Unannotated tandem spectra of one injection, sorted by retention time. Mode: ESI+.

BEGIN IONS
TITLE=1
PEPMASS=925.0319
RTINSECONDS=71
923.013 37
922.012 100
807.988 5
790.999 5
789.988 15
677.975 15
657.963 4
566.969 4
565.965 5
454.943 6
453.952 5
321.933 4
247.933 5
175.992 3
END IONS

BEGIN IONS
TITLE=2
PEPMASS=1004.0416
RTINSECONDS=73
989.955 24
944.006 100
923.038 38
921.980 25
778.643 50
730.710 33
721.678 32
651.725 33
559.125 25
476.824 37
332.204 32
319.949 39
276.705 36
172.975 34
END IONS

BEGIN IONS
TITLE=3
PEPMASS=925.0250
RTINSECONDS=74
923.008 21
922.008 100
791.002 5
789.991 12
677.980 7
565.965 5
545.962 5
453.935 4
321.934 5
229.921 3
END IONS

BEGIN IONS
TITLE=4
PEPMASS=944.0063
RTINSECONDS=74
943.996 100
786.784 14
769.954 17
769.175 21
726.799 15
690.060 18
681.076 17
633.187 17
611.653 17
584.914 23
524.072 18
451.485 22
413.898 16
395.474 17
END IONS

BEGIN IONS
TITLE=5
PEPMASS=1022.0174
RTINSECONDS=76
1022.015 18
945.001 18
943.986 100
866.740 19
808.180 20
673.705 24
651.735 14
626.723 23
618.761 17
547.469 20
496.098 22
457.940 13
107.965 32
101.012 30
END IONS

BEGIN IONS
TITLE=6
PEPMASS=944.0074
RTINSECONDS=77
901.960 57
830.850 58
829.972 52
790.965 60
771.307 58
695.455 88
672.403 100
615.058 60
607.505 58
558.654 60
492.942 58
386.478 83
324.228 70
315.147 90
END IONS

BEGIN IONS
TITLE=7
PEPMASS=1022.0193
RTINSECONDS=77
1005.924 23
1001.749 25
948.946 23
945.883 23
944.989 29
944.946 32
944.000 100
943.985 69
928.852 33
585.771 30
468.847 32
401.258 42
305.895 41
222.038 33
END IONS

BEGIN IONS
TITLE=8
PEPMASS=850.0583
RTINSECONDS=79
809.001 22
808.000 100
792.079 18
675.983 17
664.058 19
565.350 17
543.972 19
523.949 30
500.968 18
330.972 25
300.945 17
290.880 17
246.916 25
237.970 31
END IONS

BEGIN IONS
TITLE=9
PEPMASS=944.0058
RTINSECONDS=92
789.975 51
775.897 46
772.087 48
736.197 60
723.770 51
705.691 55
581.981 55
563.095 100
551.219 43
475.373 52
467.754 43
433.517 54
337.006 49
319.035 57
END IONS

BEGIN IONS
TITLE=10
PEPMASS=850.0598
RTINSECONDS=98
810.020 39
808.008 100
676.223 31
675.982 73
651.796 33
564.007 56
549.883 38
548.246 37
496.413 38
413.716 31
411.945 35
389.968 32
309.922 33
185.944 36
END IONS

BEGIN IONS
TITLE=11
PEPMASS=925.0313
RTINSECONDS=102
923.013 44
922.012 100
789.991 18
678.979 4
677.978 13
566.957 3
565.959 5
543.959 6
453.951 3
431.946 4
321.929 4
250.910 4
238.960 3
END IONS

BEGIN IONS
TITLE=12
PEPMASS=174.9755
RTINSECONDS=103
157.966 47
157.042 12
156.963 100
138.960 33
114.092 53
103.873 48
END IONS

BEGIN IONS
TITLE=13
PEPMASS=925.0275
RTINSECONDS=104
925.018 4
923.013 30
922.239 3
922.009 100
790.986 3
789.989 10
677.970 6
566.960 5
565.972 5
453.952 5
413.918 3
321.930 6
246.919 6
167.942 4
END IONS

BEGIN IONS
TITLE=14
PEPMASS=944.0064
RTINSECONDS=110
902.031 53
890.443 65
830.012 79
769.992 53
763.082 74
745.927 28
735.781 81
729.086 74
579.722 100
514.096 81
501.765 77
355.796 65
313.912 60
237.138 95
END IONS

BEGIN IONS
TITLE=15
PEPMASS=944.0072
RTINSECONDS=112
944.000 100
826.953 14
805.686 13
723.738 15
677.024 13
669.763 12
620.638 11
606.813 14
599.906 13
540.144 13
519.212 12
498.507 16
480.481 14
336.031 13
END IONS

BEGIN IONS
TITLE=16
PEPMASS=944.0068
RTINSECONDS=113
804.015 95
789.980 86
786.633 61
774.046 89
474.900 52
462.474 82
458.336 73
442.978 91
402.786 57
396.179 93
386.462 84
301.121 80
267.122 100
197.957 100
END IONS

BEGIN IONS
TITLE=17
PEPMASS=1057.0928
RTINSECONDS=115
945.994 35
945.045 32
944.976 54
944.000 100
901.655 33
691.357 31
671.727 38
570.762 31
526.088 31
172.029 36
140.052 48
139.029 33
136.073 85
107.971 31
END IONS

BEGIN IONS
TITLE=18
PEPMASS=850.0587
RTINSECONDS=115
809.015 81
807.987 100
646.224 24
633.773 37
619.697 35
521.110 26
502.876 23
436.930 23
328.987 25
323.809 32
319.942 27
226.937 24
178.008 29
154.999 28
END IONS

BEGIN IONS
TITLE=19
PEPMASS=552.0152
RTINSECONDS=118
441.304 54
431.881 58
429.828 71
426.841 100
397.868 52
391.810 46
384.789 67
248.915 83
234.967 71
184.957 67
133.968 52
119.959 48
117.963 90
115.962 90
END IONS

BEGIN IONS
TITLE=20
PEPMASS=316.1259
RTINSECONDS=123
300.085 44
264.899 33
260.059 33
256.885 32
244.215 39
242.864 38
215.039 51
214.036 32
188.031 34
167.040 43
156.013 29
154.009 100
144.084 42
END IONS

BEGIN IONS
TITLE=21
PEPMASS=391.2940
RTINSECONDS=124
360.364 59
300.838 31
266.885 35
248.859 23
241.071 55
210.969 37
149.023 100
130.100 42
END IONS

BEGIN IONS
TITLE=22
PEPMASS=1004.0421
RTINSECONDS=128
945.001 35
943.991 100
941.670 34
828.625 39
814.376 24
576.315 36
536.810 25
504.694 32
478.973 34
351.241 51
346.913 33
346.298 29
156.108 51
154.100 55
END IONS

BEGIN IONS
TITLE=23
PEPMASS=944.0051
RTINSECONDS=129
943.992 100
870.353 13
748.152 15
712.729 16
698.045 13
677.971 16
568.810 16
566.946 19
565.979 15
535.943 25
512.878 18
483.877 13
404.346 19
204.988 21
END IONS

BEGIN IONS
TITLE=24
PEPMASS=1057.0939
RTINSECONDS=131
986.032 27
946.004 24
945.877 28
945.028 52
944.980 31
943.986 61
923.014 29
745.814 28
734.330 28
662.966 31
457.727 25
154.076 33
136.074 100
114.101 25
END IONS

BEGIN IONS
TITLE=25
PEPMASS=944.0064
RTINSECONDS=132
881.787 66
845.358 82
694.831 66
676.124 64
664.146 80
634.640 64
604.938 100
557.724 80
442.480 88
440.870 96
419.901 86
304.970 78
301.159 66
191.040 98
END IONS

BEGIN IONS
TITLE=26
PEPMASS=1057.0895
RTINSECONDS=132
995.950 21
949.792 17
949.148 17
944.994 25
944.069 69
943.987 100
902.331 17
878.156 15
814.558 15
793.374 19
678.061 17
540.853 26
137.075 27
136.074 63
END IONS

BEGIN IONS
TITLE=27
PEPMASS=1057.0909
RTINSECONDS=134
1049.938 21
946.006 46
944.988 28
944.064 24
943.994 100
900.694 23
789.975 19
597.671 19
478.777 23
432.879 25
424.333 21
259.892 24
136.075 99
83.945 26
END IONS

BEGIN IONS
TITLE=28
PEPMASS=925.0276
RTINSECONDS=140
923.015 41
922.009 100
790.975 4
789.994 9
678.979 5
677.976 12
566.952 4
566.941 4
565.964 4
545.951 4
453.950 6
431.944 4
321.933 5
247.929 3
END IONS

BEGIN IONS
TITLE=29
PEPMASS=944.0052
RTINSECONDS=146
943.993 100
922.155 29
922.004 21
863.362 27
780.588 25
761.703 22
733.122 30
719.637 21
660.688 26
552.224 22
448.217 21
442.991 24
159.021 20
156.061 25
END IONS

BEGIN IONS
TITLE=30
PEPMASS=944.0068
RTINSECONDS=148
943.995 100
833.543 15
813.711 15
761.330 13
744.928 15
740.724 17
681.699 12
566.799 14
472.933 15
442.983 13
442.480 19
139.013 16
135.004 21
107.963 17
END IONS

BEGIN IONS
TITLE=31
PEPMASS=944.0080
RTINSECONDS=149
882.562 46
817.879 66
792.388 64
779.732 48
756.576 74
711.927 100
676.042 70
656.709 70
632.621 58
544.738 78
482.888 68
467.900 50
332.883 54
232.873 78
END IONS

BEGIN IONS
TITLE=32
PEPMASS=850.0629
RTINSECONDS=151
808.018 100
807.908 32
771.860 29
675.974 22
669.660 25
662.362 38
644.757 36
620.768 26
594.653 22
583.971 26
441.994 26
431.947 32
320.836 45
175.985 28
END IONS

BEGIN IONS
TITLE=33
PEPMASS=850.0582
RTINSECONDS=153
832.629 12
810.026 15
807.996 100
720.678 13
675.998 20
561.990 14
552.008 14
542.756 13
469.226 14
427.286 13
348.973 14
338.941 18
299.927 12
276.966 16
END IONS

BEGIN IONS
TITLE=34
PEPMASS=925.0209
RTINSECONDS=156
923.009 36
922.010 100
790.999 5
789.988 17
678.979 4
677.972 17
675.973 3
567.958 4
565.960 10
543.958 4
453.952 7
431.962 3
339.930 3
321.931 7
END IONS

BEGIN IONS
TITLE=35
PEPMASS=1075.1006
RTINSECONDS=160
966.976 33
945.926 37
944.152 24
763.105 25
760.698 24
623.906 22
586.783 36
560.816 31
530.113 44
526.394 30
521.160 32
511.887 37
157.067 59
154.094 100
END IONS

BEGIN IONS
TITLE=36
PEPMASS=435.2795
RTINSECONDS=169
352.190 30
344.863 35
329.168 26
292.872 14
288.864 27
271.932 12
238.984 20
230.133 34
229.133 100
202.103 22
179.987 22
138.134 21
134.969 27
52.928 30
END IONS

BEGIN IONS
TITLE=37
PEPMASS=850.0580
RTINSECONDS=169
809.074 39
808.961 28
808.007 100
764.304 27
696.001 31
676.042 30
675.991 71
575.704 45
525.855 30
501.031 30
324.892 33
248.919 53
149.953 34
128.956 29
END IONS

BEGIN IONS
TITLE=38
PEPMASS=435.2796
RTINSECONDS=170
417.042 12
286.757 15
269.976 18
231.136 16
230.127 15
229.130 100
223.764 21
201.069 15
191.045 14
182.973 22
180.152 19
136.853 12
132.900 14
129.085 23
END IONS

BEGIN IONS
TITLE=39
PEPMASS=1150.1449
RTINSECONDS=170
1018.289 14
993.916 13
919.818 26
909.663 20
865.598 12
633.216 15
364.832 12
295.073 14
232.897 13
229.170 14
229.130 100
226.102 23
138.968 17
132.988 41
END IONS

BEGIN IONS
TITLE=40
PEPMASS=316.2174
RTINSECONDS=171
261.068 34
258.114 37
238.895 33
210.089 38
159.061 59
152.042 33
144.058 35
142.123 39
124.125 48
123.125 45
116.107 37
115.039 100
103.059 39
99.045 38
END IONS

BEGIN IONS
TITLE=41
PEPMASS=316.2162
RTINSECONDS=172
298.210 20
239.899 29
217.115 26
216.126 100
186.923 23
159.065 74
158.099 28
154.019 21
145.071 23
133.107 24
123.115 21
115.041 42
107.052 24
102.093 48
END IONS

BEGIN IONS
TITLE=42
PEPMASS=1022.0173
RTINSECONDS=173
944.999 18
943.995 100
927.579 18
816.690 26
796.584 39
755.717 31
740.540 31
738.316 26
732.772 21
724.617 40
685.623 36
648.366 43
608.851 24
383.920 34
END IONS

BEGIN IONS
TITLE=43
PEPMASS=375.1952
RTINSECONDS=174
347.013 30
296.916 23
244.866 22
203.045 31
201.047 54
193.089 28
171.117 30
167.079 23
166.079 100
165.066 26
141.041 30
138.971 27
128.063 33
103.000 32
END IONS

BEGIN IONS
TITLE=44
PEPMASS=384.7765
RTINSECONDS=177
335.222 50
324.217 34
228.114 35
202.110 51
184.138 39
154.892 34
145.054 31
133.068 41
128.108 50
123.122 36
120.926 49
116.093 47
102.091 100
87.049 50
END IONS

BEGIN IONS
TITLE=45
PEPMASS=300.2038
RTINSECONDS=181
245.148 30
217.124 50
216.122 39
202.890 28
202.106 100
159.065 45
145.049 78
145.015 33
143.094 33
140.146 30
129.108 27
126.055 44
102.097 27
99.044 62
END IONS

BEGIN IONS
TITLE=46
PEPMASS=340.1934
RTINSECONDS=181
331.222 9
323.240 13
312.151 16
243.075 11
220.853 11
204.902 11
184.065 3
182.073 16
181.102 12
181.065 100
141.173 4
132.997 15
88.892 14
END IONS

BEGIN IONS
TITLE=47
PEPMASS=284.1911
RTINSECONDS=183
284.188 18
228.122 33
203.120 21
202.110 100
145.085 19
145.053 64
143.088 18
137.018 18
127.042 18
123.119 32
109.103 19
101.020 19
100.046 21
95.085 18
END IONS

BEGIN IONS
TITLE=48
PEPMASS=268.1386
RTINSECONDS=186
237.090 100
219.109 43
219.082 72
199.857 45
198.129 40
191.081 64
190.905 43
171.103 43
133.988 50
126.075 44
116.965 44
116.108 53
105.069 46
95.861 44
END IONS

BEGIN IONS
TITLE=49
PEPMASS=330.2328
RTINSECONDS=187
204.108 11
202.117 10
172.112 10
124.121 14
123.119 22
121.104 11
116.151 11
116.107 100
115.044 17
110.091 10
98.859 12
91.957 10
82.878 15
73.072 12
END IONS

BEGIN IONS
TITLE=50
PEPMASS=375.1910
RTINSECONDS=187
332.026 24
299.142 20
295.128 25
294.957 27
265.045 20
203.048 46
202.058 22
201.049 100
189.043 23
166.076 43
165.071 30
158.124 23
149.992 33
59.978 28
END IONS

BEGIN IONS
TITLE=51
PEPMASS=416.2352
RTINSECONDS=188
242.134 36
216.124 100
202.109 66
172.876 23
162.080 22
160.069 23
159.066 33
146.052 22
145.054 23
129.973 23
123.115 38
115.043 44
102.092 22
99.046 37
END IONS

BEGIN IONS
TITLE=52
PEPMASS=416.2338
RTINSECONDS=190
257.070 21
242.136 21
228.125 26
216.126 22
202.112 100
159.062 60
146.051 19
145.050 30
142.985 20
128.106 30
102.092 22
101.020 21
99.045 20
48.005 21
END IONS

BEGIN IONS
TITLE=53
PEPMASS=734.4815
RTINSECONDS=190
597.836 28
593.944 33
540.366 37
420.855 25
409.271 25
344.966 27
298.966 35
233.150 25
159.121 38
158.118 100
116.110 32
116.069 37
113.066 34
99.083 27
END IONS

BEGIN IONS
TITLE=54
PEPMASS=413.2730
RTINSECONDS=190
411.198 36
371.204 48
286.271 30
244.875 33
235.890 38
217.045 29
216.117 30
202.105 75
191.073 33
179.040 41
171.002 38
145.054 100
119.084 37
99.044 32
END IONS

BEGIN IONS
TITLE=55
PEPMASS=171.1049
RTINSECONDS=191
149.072 10
138.071 10
135.027 13
130.062 12
130.043 11
121.052 19
120.045 100
119.062 9
116.982 11
109.072 12
102.031 9
98.976 13
94.042 10
91.048 9
END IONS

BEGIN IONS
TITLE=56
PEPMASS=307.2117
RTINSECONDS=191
242.133 35
216.122 36
207.110 32
202.109 60
200.155 32
193.870 33
145.048 100
137.067 32
136.976 32
123.118 44
116.108 90
99.046 41
93.077 34
82.034 41
END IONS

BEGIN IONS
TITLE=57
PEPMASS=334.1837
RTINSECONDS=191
316.222 27
296.846 22
281.951 20
214.068 21
174.095 23
147.079 29
146.076 44
131.879 18
123.114 18
122.059 23
121.065 26
120.841 24
120.059 100
69.910 18
END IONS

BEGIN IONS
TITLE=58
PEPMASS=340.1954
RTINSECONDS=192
324.217 10
324.174 10
205.133 10
202.114 10
183.072 13
182.067 10
181.065 100
152.081 10
152.061 11
145.054 9
137.072 12
132.138 11
120.044 10
74.885 11
END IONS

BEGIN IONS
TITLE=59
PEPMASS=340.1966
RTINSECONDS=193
261.920 9
256.907 5
200.880 4
182.069 31
181.066 100
181.016 7
180.112 9
172.167 8
151.189 6
133.988 5
116.026 6
88.092 7
76.935 8
70.907 8
END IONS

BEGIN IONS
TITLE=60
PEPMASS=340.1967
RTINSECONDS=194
324.017 5
206.984 5
202.110 11
196.021 6
182.069 19
181.065 100
162.838 5
154.949 5
152.061 5
130.125 6
120.048 5
115.038 5
81.033 5
59.963 4
END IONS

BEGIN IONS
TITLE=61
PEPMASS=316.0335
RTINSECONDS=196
224.063 31
223.055 100
213.062 51
195.044 40
167.056 36
148.037 81
147.028 95
145.062 39
144.060 57
134.017 58
117.067 34
115.055 55
111.030 28
97.037 32
END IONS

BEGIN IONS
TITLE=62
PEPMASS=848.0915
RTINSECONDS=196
807.989 100
732.799 46
550.457 50
511.068 45
502.903 40
485.116 53
482.975 37
461.999 40
451.950 54
442.970 43
420.035 37
340.923 39
339.201 41
316.036 37
END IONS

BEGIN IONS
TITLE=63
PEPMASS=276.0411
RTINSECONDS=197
274.185 39
198.123 38
185.120 77
184.113 100
170.097 32
148.032 56
147.029 69
144.060 93
134.017 45
129.084 35
122.072 34
121.066 37
116.063 46
115.056 52
END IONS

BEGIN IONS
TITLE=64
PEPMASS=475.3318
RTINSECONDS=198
475.332 100
457.318 32
420.937 44
397.162 37
384.072 27
368.957 31
357.863 37
340.218 31
335.010 28
271.070 43
239.092 38
202.061 32
199.059 28
END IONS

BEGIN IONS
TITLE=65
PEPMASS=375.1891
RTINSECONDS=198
289.168 10
285.171 9
203.050 40
201.048 78
200.992 11
183.081 10
167.081 25
166.078 100
165.071 41
164.897 9
121.123 10
120.937 10
115.038 9
98.101 12
END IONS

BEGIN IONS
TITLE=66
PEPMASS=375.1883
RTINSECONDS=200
204.043 11
203.044 55
202.048 25
201.047 100
193.084 13
179.162 12
175.901 10
167.079 16
166.076 87
165.071 40
155.053 12
115.113 11
102.091 18
49.934 12
END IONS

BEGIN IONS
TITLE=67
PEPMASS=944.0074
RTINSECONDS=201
811.028 96
750.636 78
730.596 93
606.073 74
595.152 78
585.087 74
545.960 89
499.819 100
480.751 72
457.356 85
427.903 74
401.098 72
368.888 80
301.135 72
END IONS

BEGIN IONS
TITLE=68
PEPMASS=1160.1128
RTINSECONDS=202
1117.059 19
785.996 26
772.462 21
742.219 19
503.899 18
431.143 23
283.212 35
272.960 21
243.156 28
242.074 26
241.081 20
240.091 24
239.085 100
228.120 26
END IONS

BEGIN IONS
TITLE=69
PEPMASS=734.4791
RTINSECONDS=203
481.048 10
234.169 10
193.095 10
183.103 9
176.041 9
159.121 22
158.118 100
150.146 10
127.077 18
123.085 10
120.920 9
117.073 11
116.106 22
116.075 14
END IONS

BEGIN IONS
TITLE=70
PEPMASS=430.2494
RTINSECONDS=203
311.128 20
217.124 20
216.158 15
216.126 89
202.774 16
189.075 16
177.098 15
164.922 16
159.066 100
138.874 19
123.123 17
115.040 25
99.042 15
93.098 17
END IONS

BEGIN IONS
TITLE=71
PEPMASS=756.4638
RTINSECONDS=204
756.459 100
618.845 44
583.720 45
580.340 40
524.336 40
477.088 38
454.233 43
431.137 49
404.918 43
384.879 42
366.202 38
358.967 37
309.159 53
172.037 64
END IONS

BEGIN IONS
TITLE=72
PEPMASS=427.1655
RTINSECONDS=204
248.890 15
240.901 13
225.097 16
216.126 100
200.141 16
188.082 18
170.989 13
160.071 14
159.064 49
147.079 14
123.117 26
115.041 24
113.097 14
99.045 15
END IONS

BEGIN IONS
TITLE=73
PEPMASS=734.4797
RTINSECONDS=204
577.377 7
576.375 9
445.290 6
234.172 7
159.122 19
159.096 6
158.118 100
158.049 6
116.107 19
116.071 12
115.081 7
113.064 18
99.945 8
98.097 11
END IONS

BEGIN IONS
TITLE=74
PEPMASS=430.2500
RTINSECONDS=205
361.283 30
283.135 33
217.128 33
216.161 35
216.123 100
197.134 43
169.071 31
163.080 33
159.062 73
115.040 76
102.094 54
100.044 29
99.046 35
80.116 34
END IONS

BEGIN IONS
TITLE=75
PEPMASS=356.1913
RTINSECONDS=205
245.162 15
205.898 16
199.064 16
198.068 19
197.112 18
197.060 100
194.064 20
176.072 16
170.997 14
160.129 14
145.051 17
133.105 19
132.141 78
126.836 16
END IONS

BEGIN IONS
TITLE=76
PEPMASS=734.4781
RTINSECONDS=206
558.363 10
498.877 8
159.116 14
158.117 100
156.113 8
127.143 8
127.074 9
116.108 24
116.074 20
115.078 10
113.060 17
102.968 8
98.097 22
84.866 8
END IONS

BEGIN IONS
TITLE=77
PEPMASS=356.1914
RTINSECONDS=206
300.317 9
267.181 10
198.061 20
197.060 100
181.072 8
169.986 9
168.057 10
160.130 15
133.144 10
132.139 76
128.115 10
115.049 8
108.019 10
102.091 9
END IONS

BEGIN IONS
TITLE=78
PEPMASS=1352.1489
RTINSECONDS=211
888.562 9
796.219 10
714.899 11
599.897 10
450.145 12
449.124 10
434.773 10
433.145 23
432.138 31
431.128 100
355.837 14
241.084 10
145.013 16
133.956 12
END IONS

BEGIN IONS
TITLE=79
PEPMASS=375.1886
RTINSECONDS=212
203.045 49
202.050 35
201.094 8
201.047 96
167.113 8
167.079 18
166.078 100
165.811 7
165.071 49
163.052 8
132.919 7
116.110 7
53.043 8
52.008 9
END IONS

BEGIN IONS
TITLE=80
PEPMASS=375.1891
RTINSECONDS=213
204.058 5
203.044 30
202.053 12
201.047 100
199.981 5
195.161 5
195.105 5
193.080 7
167.082 20
166.079 91
165.071 42
151.005 5
143.097 7
92.112 5
END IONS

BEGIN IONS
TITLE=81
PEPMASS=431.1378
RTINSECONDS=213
407.735 87
386.267 73
383.168 72
377.172 72
350.194 72
339.008 100
290.144 73
240.075 83
220.118 85
202.109 87
187.083 80
183.149 75
156.917 98
144.915 72
END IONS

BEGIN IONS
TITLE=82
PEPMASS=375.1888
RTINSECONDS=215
204.058 7
203.044 42
202.053 16
201.047 100
199.084 5
199.033 5
167.080 20
166.078 99
165.069 56
163.909 6
146.922 5
141.038 5
140.951 5
127.060 5
END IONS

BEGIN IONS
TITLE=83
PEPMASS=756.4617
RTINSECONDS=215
740.875 62
711.369 57
600.354 69
599.358 85
598.348 100
596.129 57
590.863 62
590.825 66
466.979 65
441.228 76
431.129 62
411.275 59
309.187 66
247.169 57
END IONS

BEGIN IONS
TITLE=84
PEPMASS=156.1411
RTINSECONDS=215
154.019 100
143.073 60
134.578 18
99.004 54
END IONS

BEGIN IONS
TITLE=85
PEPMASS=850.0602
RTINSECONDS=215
809.004 47
807.998 100
677.102 28
675.996 25
675.963 22
523.971 22
518.070 29
479.378 26
431.149 23
429.085 23
411.921 20
395.019 21
158.116 31
102.857 23
END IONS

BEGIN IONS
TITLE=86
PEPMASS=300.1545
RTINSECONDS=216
300.152 100
286.134 10
285.123 38
284.118 77
272.145 8
270.115 8
269.109 35
267.096 8
259.126 12
223.116 20
193.992 10
185.125 9
178.088 8
116.961 8
END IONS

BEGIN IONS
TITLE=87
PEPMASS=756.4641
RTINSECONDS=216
600.367 23
599.347 37
598.355 100
580.329 28
484.282 21
442.237 20
441.225 24
424.894 23
424.234 27
410.244 23
255.120 22
231.063 20
221.140 23
178.888 26
END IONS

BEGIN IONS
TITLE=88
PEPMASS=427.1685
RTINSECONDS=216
374.128 60
345.134 86
316.916 64
306.728 62
301.141 61
300.337 62
299.148 71
283.127 58
219.076 65
203.074 62
185.066 65
161.096 62
161.068 61
147.084 100
END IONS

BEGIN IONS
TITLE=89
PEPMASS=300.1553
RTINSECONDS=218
286.130 20
285.129 47
285.010 18
284.124 100
281.219 20
275.019 17
269.118 22
253.084 18
209.100 18
182.091 24
177.114 23
163.052 19
152.069 20
66.968 18
END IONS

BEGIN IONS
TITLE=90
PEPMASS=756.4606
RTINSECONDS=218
754.786 63
598.358 100
581.390 54
569.037 57
541.338 62
483.329 48
483.233 51
423.288 62
422.273 62
392.249 54
327.183 52
253.958 58
217.113 53
172.996 60
END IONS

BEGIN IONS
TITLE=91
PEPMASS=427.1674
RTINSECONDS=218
345.133 88
326.752 55
301.132 74
299.136 64
285.195 59
263.094 77
255.146 100
227.109 61
215.106 57
210.126 60
183.113 68
171.095 57
159.067 54
114.024 63
END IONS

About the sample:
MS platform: maXis
Study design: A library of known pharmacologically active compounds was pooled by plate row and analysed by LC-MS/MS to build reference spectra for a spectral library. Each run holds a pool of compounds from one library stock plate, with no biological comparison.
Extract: methanol
Run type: standard
Dose: 10 µM
Project: NIH Pharmacologically Active Library
